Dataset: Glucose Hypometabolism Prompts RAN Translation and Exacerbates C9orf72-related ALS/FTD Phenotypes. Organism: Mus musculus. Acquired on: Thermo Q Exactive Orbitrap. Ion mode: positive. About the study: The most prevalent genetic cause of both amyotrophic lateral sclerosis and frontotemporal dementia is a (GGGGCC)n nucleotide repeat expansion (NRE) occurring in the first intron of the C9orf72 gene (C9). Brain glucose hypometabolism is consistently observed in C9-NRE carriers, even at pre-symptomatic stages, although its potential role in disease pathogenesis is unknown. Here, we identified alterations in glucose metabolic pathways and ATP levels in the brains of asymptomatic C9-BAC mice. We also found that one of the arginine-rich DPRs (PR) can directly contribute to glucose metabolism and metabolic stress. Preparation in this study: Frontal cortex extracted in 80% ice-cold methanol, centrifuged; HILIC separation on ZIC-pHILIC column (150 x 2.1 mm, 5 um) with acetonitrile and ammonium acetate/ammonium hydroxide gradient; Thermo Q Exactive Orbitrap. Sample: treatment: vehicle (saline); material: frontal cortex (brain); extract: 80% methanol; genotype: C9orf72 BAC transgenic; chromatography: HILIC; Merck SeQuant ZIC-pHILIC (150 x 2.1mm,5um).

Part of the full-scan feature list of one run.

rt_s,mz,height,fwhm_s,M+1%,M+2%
144,210.133,1.6e4,11,-,-
145,267.179,1.6e5,11,11,-
145,284.206,1.2e5,11,17,-
145,289.161,1.0e5,10,-,-
145,212.019,9.9e4,10,-,-
145,219.112,4.1e4,11,-,-
145,182.138,2.8e4,10,-,-
145,211.143,2.7e4,33,-,-
145,212.128,1.8e4,50,-,-
145,370.222,1.7e4,8,-,-
147,156.138,1.2e5,19,-,-
147,182.117,4.3e4,29,-,-
147,184.169,3.2e4,39,-,-
147,173.107,2.2e4,11,-,-
147,190.143,2.1e4,20,-,-
147,135.101,1.8e4,18,-,-
147,175.086,1.5e4,20,-,-
148,283.174,2.6e5,10,11,-
148,305.156,5.6e4,10,-,-
148,326.197,4.9e4,8,-,-
148,198.148,3.7e4,35,-,-
148,153.065,3.1e4,112,-,-
148,233.149,2.7e4,11,-,-
148,321.146,2.0e4,10,-,-
148,462.289,1.6e4,8,-,-
149,179.127,2.9e4,12,-,-
149,246.242,2.7e4,22,-,-
149,285.089,1.7e4,8,-,-
151,162.091,5.4e4,12,-,-
151,189.123,3.3e4,10,-,-
151,199.107,2.3e4,20,-,-
151,418.263,2.2e4,11,-,-
151,174.091,1.9e4,30,-,-
151,178.086,1.7e4,27,-,-
152,152.106,1.2e5,23,10,-
152,196.096,8.3e4,11,-,-
152,139.122,4.9e4,27,-,-
152,186.112,3.0e4,38,-,-
152,179.117,2.1e4,30,-,-
152,156.113,1.9e4,35,-,-
152,200.237,1.9e4,20,-,-
153,261.130,1.3e5,8,-,-
153,170.117,5.6e4,44,-,-
153,188.106,2.7e4,26,-,-
155,238.164,3.8e4,12,-,-
155,300.182,2.3e4,8,-,-
155,272.130,2.2e4,8,-,-
155,200.127,2.0e4,61,-,-
156,164.106,4.5e4,22,-,-
156,374.237,2.4e4,10,-,-
156,234.206,1.8e4,12,-,-
158,184.133,4.1e4,37,-,-
158,174.148,3.4e4,16,-,-
159,272.221,2.1e4,25,-,-
159,232.190,1.8e4,10,-,-
159,98.071,1.7e4,60,-,-
159,292.262,1.6e4,22,-,-
159,199.143,1.6e4,55,-,-
160,195.113,3.9e4,16,-,-
160,322.184,2.0e4,10,-,-
160,331.204,1.8e4,8,-,-
160,160.133,1.7e4,51,-,-
162,186.221,2.8e4,27,-,-
163,218.211,1.7e5,16,14,-
163,133.085,6.5e4,10,-,-
163,177.112,3.7e4,10,-,-
163,253.174,3.1e4,5,-,-
163,233.078,3.0e4,8,-,-
163,256.155,2.6e4,8,-,-
163,209.110,2.2e4,27,-,-
163,152.948,1.7e4,65,-,-
164,204.105,2.7e4,10,-,-
164,258.205,2.1e4,41,-,-
166,178.089,1.3e5,7,-,-
166,183.112,7.9e4,12,-,-
166,266.174,4.6e4,15,-,-
167,125.107,1.5e5,16,9,-
167,156.101,6.7e4,34,-,-
167,149.074,3.8e4,12,-,-
167,185.128,2.3e4,25,-,-
167,301.118,1.8e4,8,-,-
168,279.136,6.5e4,11,-,-
168,172.096,5.1e4,15,-,-
168,244.034,2.0e4,5,-,-
168,163.086,1.8e4,64,-,-
168,246.206,1.6e4,27,-,-
168,184.096,1.6e4,35,-,-
170,139.086,5.9e4,38,-,-
170,133.076,4.1e4,19,-,-
170,175.107,2.4e4,14,-,-
171,228.137,1.1e5,12,20,-
171,183.149,5.0e4,18,-,-
171,189.073,4.1e4,7,-,-
171,163.125,2.1e4,44,-,-
171,145.122,1.7e4,15,-,-
173,110.060,1.0e5,12,-,-
173,227.174,4.7e4,11,-,-
173,376.189,3.4e4,11,-,-
173,173.128,3.2e4,12,-,-
173,168.113,2.9e4,22,-,-
173,182.081,2.4e4,19,-,-
173,160.075,1.6e4,10,-,-
174,134.081,1.2e5,10,-,-
174,183.076,1.0e5,8,-,-
174,305.152,7.8e4,8,-,-
174,279.169,7.2e4,11,-,-
174,144.101,6.9e4,44,-,-
174,255.169,2.4e4,8,-,-
174,296.134,1.9e4,12,-,-
174,167.154,1.8e4,11,-,-
175,111.091,1.3e5,10,-,-
175,165.102,1.3e5,8,-,-
175,112.075,1.1e5,10,-,-
175,169.133,1.0e5,10,-,-
175,245.185,8.8e4,7,-,-
175,142.086,7.7e4,41,-,-
175,244.190,7.3e4,8,-,-
175,172.205,6.8e4,14,-,-
175,133.085,6.4e4,7,-,-
175,288.216,4.9e4,8,-,-
175,252.158,4.7e4,10,-,-
175,244.263,4.5e4,19,-,-
175,226.179,3.4e4,7,-,-
175,202.143,3.3e4,15,-,-
175,174.112,3.1e4,28,-,-
175,220.205,2.7e4,23,-,-
175,308.257,2.7e4,23,-,-
175,190.107,2.7e4,47,-,-
175,225.134,2.1e4,14,-,-
175,181.133,2.0e4,50,-,-
175,287.232,1.9e4,5,-,-
175,201.123,1.8e4,22,-,-
175,226.143,1.6e4,42,-,-
175,148.086,1.6e4,63,-,-
177,264.231,2.4e5,21,20,-
177,323.108,1.5e5,7,-,-
177,230.174,4.9e4,14,-,-
177,164.073,3.5e4,5,-,-
177,342.237,2.9e4,7,-,-
177,150.058,2.8e4,7,-,-
177,200.200,2.8e4,35,-,-
177,265.154,2.8e4,7,-,-
177,298.185,1.6e4,8,-,-
178,323.224,2.8e5,8,7,-
178,274.200,3.5e4,11,-,-
178,238.143,2.9e4,16,-,-
178,263.142,1.9e4,10,-,-
178,294.241,1.9e4,35,-,-
178,249.172,1.8e4,8,-,-
178,226.216,1.5e4,16,-,-
179,206.138,4.6e4,14,-,-
179,270.147,1.8e4,36,-,-
181,168.945,3.3e4,76,-,-
181,262.981,1.7e4,24,-,-
182,155.117,2.8e5,28,11,-
182,163.139,2.0e4,46,-,-
185,250.215,1.6e5,34,20,-
185,538.161,1.5e4,60,-,-
186,206.190,1.2e5,33,15,-
186,163.126,1.9e4,28,-,-
186,234.184,1.8e4,73,-,-
188,231.169,6.6e4,43,-,-
189,142.097,1.9e4,20,-,-
189,176.139,1.6e4,53,-,-
193,261.188,2.1e4,20,-,-
194,298.096,2.6e5,27,-,-
194,219.173,6.8e4,49,-,-
196,123.050,1.3e5,6,-,-
196,187.107,2.6e4,37,-,-
196,163.125,2.2e4,99,-,-
196,159.076,1.7e4,139,-,-
197,120.065,9.1e4,10,-,-
198,260.185,1.3e5,40,-,-
198,299.099,3.0e4,26,-,-
198,158.963,1.9e4,14,-,-
198,172.111,1.8e4,30,-,-
198,350.325,1.6e4,113,-,-
199,184.060,1.9e5,18,9,-
199,79.021,3.1e4,18,-,-
199,123.068,2.8e4,8,-,-
199,211.118,2.4e4,19,-,-
201,393.296,3.1e4,25,-,-
201,392.286,2.0e4,161,-,-
202,199.990,2.5e4,16,-,-
202,276.026,2.5e4,15,-,-
202,174.185,1.7e4,18,-,-
202,189.123,1.7e4,18,-,-
202,237.195,1.6e4,137,-,-
202,241.154,1.6e4,40,-,-
203,123.050,3.0e5,6,-,-
203,123.051,2.1e5,6,-,-
203,120.065,1.3e5,13,-,-
203,280.226,8.4e4,51,22,-
203,146.060,1.9e4,24,-,-
203,328.222,1.8e4,39,-,-
204,97.076,2.2e5,22,7,-
204,123.047,6.3e4,16,-,-
204,220.169,5.1e4,35,-,-
204,278.210,2.5e4,68,-,-
204,550.626,2.1e4,38,-,-
204,369.143,2.0e4,14,-,-
204,290.160,2.0e4,23,-,-
206,185.128,1.9e4,49,-,-
207,144.065,1.3e5,24,-,-
207,119.060,1.1e5,20,-,-
207,79.041,4.7e4,22,-,-
207,264.195,2.9e4,48,-,-
207,127.061,2.3e4,41,-,-
207,235.080,1.6e4,42,-,-
208,236.200,7.2e4,36,26,-
208,185.091,4.4e4,30,-,-
208,153.102,2.5e4,109,-,-
209,192.174,7.2e4,27,18,-
209,140.143,2.2e4,31,-,-
209,132.055,1.8e4,111,-,-
211,204.122,1.7e4,93,-,-
212,175.047,5.7e4,18,-,-
212,123.064,4.4e4,18,-,-
212,123.045,4.1e4,22,-,-
212,123.073,2.0e4,23,-,-
212,126.102,1.8e4,125,-,-
212,108.044,1.7e4,103,-,-
213,154.049,1.2e5,18,-,-
213,144.174,7.6e4,22,-,-
213,154.086,4.0e4,74,-,-
213,206.153,4.0e4,28,-,-
213,202.179,2.1e4,31,-,-
213,233.914,1.9e4,65,-,-
213,141.110,1.7e4,80,-,-
213,212.143,1.6e4,84,-,-
214,177.065,1.1e5,16,14,-
216,150.127,3.9e4,29,-,-
216,235.118,1.6e4,16,-,-
217,136.039,2.2e4,23,-,-
218,224.127,3.6e4,35,-,-
220,167.092,1.9e5,19,9,-
220,150.058,1.1e5,17,-,-
220,143.117,5.1e4,29,-,-
220,150.077,4.3e4,20,-,-
220,169.057,2.8e4,16,-,-
220,191.081,2.3e4,13,-,-
220,217.104,1.7e4,52,-,-
220,204.086,1.7e4,73,-,-
221,154.097,2.0e4,30,-,-
223,170.092,1.1e5,28,-,-
223,162.112,2.4e4,20,-,-
225,147.076,1.8e5,19,-,-
225,127.131,3.2e4,33,-,-
225,106.971,1.8e4,158,-,-
227,127.086,1.9e5,22,6,-
227,141.102,1.7e5,30,9,-
227,122.547,2.5e4,30,-,-
227,313.175,1.6e4,68,-,-
227,188.164,1.6e4,28,-,-
228,178.158,8.6e4,31,21,-
231,148.096,1.7e5,26,-,-
231,218.153,1.8e4,121,-,-
232,188.091,3.1e4,19,-,-
236,193.108,2.0e4,26,-,-
236,163.140,1.6e4,14,-,-
236,220.970,1.6e4,88,-,-
238,192.137,3.9e4,25,-,-
242,266.210,1.4e5,41,17,-
242,118.122,7.9e4,22,-,-
242,249.126,1.8e4,34,-,-
243,140.081,6.9e4,23,-,-
243,152.106,1.6e4,64,-,-
247,138.127,1.8e4,33,-,-
249,256.132,3.4e4,33,-,-
250,170.080,4.3e4,22,-,-
250,162.054,1.6e4,122,-,-
251,136.112,9.9e4,37,-,-
251,296.221,1.7e4,51,-,-
253,164.143,1.9e5,31,13,-
253,188.143,2.2e4,37,-,-
253,245.149,1.6e4,36,-,-
255,75.055,2.1e4,16,-,-
259,252.195,1.0e5,41,16,-
259,174.148,7.5e4,25,-,-
259,163.139,1.9e4,22,-,-
261,295.164,2.4e4,37,-,-
261,222.148,1.6e4,70,-,-
264,252.108,1.6e5,22,12,-
264,163.125,2.0e4,61,-,-
264,80.037,1.7e4,179,-,-
265,178.122,1.5e5,23,14,-
265,217.154,3.6e4,34,-,-
265,209.110,2.0e4,49,-,-
265,179.035,1.7e4,80,-,-
265,214.122,1.5e4,26,-,-
266,328.210,1.5e5,26,19,-
266,162.127,4.4e4,29,-,-
266,176.143,2.9e4,54,-,-
266,162.008,2.9e4,91,-,-
266,121.064,1.7e4,44,-,-
268,127.061,1.8e4,45,-,-
269,166.122,2.1e4,26,-,-
270,130.152,2.4e4,30,-,-
270,98.071,1.6e4,98,-,-
273,200.139,2.0e4,16,-,-
274,145.097,4.8e4,26,-,-
274,186.075,1.6e4,92,-,-
276,130.163,4.2e4,19,-,-
276,266.138,3.0e4,24,-,-
276,163.139,1.8e4,19,-,-
277,152.948,1.5e4,49,-,-
279,130.155,3.9e4,8,-,-
279,130.153,3.8e4,26,-,-
279,149.059,1.6e4,157,-,-
279,130.165,1.6e4,23,-,-
279,154.060,1.5e4,67,-,-
279,235.079,1.5e4,24,-,-
280,238.179,2.8e5,41,17,-
280,194.153,1.2e5,34,17,-
280,156.998,2.5e4,15,-,-
280,186.127,2.3e4,33,-,-
280,155.154,2.1e4,33,-,-
280,162.058,1.6e4,10,-,-
281,244.153,5.8e4,23,-,-
281,264.158,1.8e4,24,-,-
283,297.082,9.5e4,16,-,-
283,319.063,3.1e4,16,-,-
284,174.185,4.8e4,32,-,-
284,228.122,1.6e4,123,-,-
285,273.072,7.7e4,16,-,-
287,240.101,2.0e5,22,18,-
288,122.547,2.4e4,19,-,-
288,111.044,2.0e4,23,-,-
289,173.080,2.7e5,16,8,-
289,314.180,3.2e4,19,-,-
291,155.070,4.8e4,18,-,-
291,179.994,2.0e4,160,-,-
292,222.004,6.1e4,91,-,-
292,200.106,2.6e4,30,-,-
292,262.981,2.2e4,87,-,-
292,163.125,1.8e4,23,-,-
292,206.027,1.7e4,89,-,-
292,195.149,1.5e4,88,-,-
293,213.112,2.2e4,108,-,-
293,201.138,1.9e4,32,-,-
293,185.021,1.7e4,91,-,-
295,232.144,2.3e4,5,-,-
295,184.111,2.1e4,32,-,-
296,284.163,3.7e4,36,-,-
296,377.144,3.3e4,15,-,-
296,208.990,3.0e4,148,-,-
296,183.061,2.5e4,31,-,-
297,232.169,5.5e4,10,22,-
297,208.074,2.9e4,45,-,-
297,209.138,2.2e4,28,-,-
297,316.079,2.0e4,85,-,-
297,192.114,1.9e4,13,-,-
299,182.190,5.5e4,20,-,-
299,180.044,3.5e4,15,-,-
299,293.169,3.4e4,8,-,-
299,154.122,3.3e4,38,-,-
299,206.139,2.0e4,88,-,-
299,222.112,1.9e4,16,-,-
300,210.112,1.1e5,43,-,-
300,415.264,6.3e4,10,-,-
300,494.016,4.5e4,14,-,-
300,248.163,4.3e4,67,-,-
300,166.051,2.9e4,54,-,-
300,183.112,2.7e4,6,-,-
300,176.139,2.7e4,48,-,-
300,233.151,2.5e4,8,-,-
300,669.140,2.5e4,6,-,-
300,148.111,2.3e4,22,-,-
300,70.065,2.3e4,10,-,-
300,105.074,2.1e4,40,-,-
301,372.076,2.7e5,14,9,-
301,200.022,3.9e4,19,-,-
301,111.091,3.7e4,12,-,-
301,160.096,3.4e4,12,-,-
302,150.127,2.2e5,15,-,-
302,390.086,9.3e4,9,-,-
302,218.211,6.3e4,14,-,-
302,188.127,6.0e4,6,-,-
302,167.048,3.9e4,71,-,-
304,203.138,8.3e4,11,-,-
304,371.079,7.5e4,9,-,-
305,144.138,1.6e5,14,-,-
305,73.027,2.7e4,20,-,-
306,268.075,2.3e5,16,-,-
306,268.135,2.0e5,14,-,-
306,164.106,1.1e5,17,-,-
306,268.165,7.0e4,16,-,-
306,124.112,6.7e4,12,-,-
306,683.136,2.4e4,11,-,-
306,190.122,2.3e4,18,-,-
307,268.148,1.6e5,17,-,-
307,160.133,1.3e5,18,-,-
307,268.045,1.2e5,10,-,-
307,268.053,1.2e5,19,-,-
307,268.196,7.6e4,18,-,-
307,194.084,6.6e4,22,-,-
307,235.080,2.6e4,22,-,-
307,140.143,1.8e4,12,-,-
308,270.146,2.9e5,27,-,-
308,542.188,1.6e5,14,-,-
